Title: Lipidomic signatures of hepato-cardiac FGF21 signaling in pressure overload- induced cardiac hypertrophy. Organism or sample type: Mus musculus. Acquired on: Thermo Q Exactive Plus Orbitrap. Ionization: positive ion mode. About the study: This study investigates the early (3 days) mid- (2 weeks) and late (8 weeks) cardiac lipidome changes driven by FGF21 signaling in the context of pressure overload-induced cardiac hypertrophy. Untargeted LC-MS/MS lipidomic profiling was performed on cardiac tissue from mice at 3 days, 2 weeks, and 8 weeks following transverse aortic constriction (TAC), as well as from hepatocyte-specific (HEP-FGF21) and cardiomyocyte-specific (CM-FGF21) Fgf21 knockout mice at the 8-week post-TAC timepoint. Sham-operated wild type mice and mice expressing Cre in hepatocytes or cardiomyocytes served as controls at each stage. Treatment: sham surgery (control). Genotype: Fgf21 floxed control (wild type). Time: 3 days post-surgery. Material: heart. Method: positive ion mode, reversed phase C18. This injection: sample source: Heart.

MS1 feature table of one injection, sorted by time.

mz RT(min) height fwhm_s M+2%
741.5826 2.95 1.6e5 5 -
791.5475 2.95 1.5e5 5 -
460.2582 2.95 1.5e5 5 -
785.5993 2.95 1.3e5 5 -
741.6404 2.95 1.2e5 5 -
463.3373 2.95 1.2e5 6 -
786.6022 2.95 1.0e5 5 -
836.5443 2.95 9.8e4 12 -
202.9734 2.95 9.5e4 5 -
593.4425 2.95 9.4e4 5 -
334.1855 2.95 9.3e4 8 -
382.3311 2.95 8.4e4 6 -
290.1595 2.95 8.2e4 7 -
201.9756 2.95 8.2e4 5 -
186.9809 2.95 7.9e4 6 -
376.3420 2.97 3.9e5 5 -
229.2273 2.97 1.7e5 8 -
846.5650 2.97 1.4e5 15 -
290.2685 2.97 1.3e5 266 -
330.3366 2.97 8.3e4 164 -
854.5558 2.97 7.6e4 5 -
274.1645 2.97 7.1e4 270 -
783.6637 2.98 9.5e5 7 10
782.6670 2.98 2.0e5 7 -
318.1908 2.99 1.6e5 206 -
571.4295 3.01 1.3e5 5 -
478.3890 3.04 1.6e6 4 -
450.3576 3.04 1.2e6 4 -
492.4046 3.04 1.1e6 4 -
413.2661 3.04 4.8e5 4 -
464.3735 3.04 3.6e5 4 -
549.4164 3.04 1.2e5 4 -
539.4421 3.08 1.2e5 4 -
527.4033 3.08 1.0e5 4 -
394.3676 3.09 3.1e5 4 -
213.1904 3.09 7.2e4 101 -
371.3150 3.12 4.1e5 6 -
416.3730 3.12 2.8e5 5 -
430.3887 3.12 1.6e5 6 -
505.3894 3.12 1.0e5 3 -
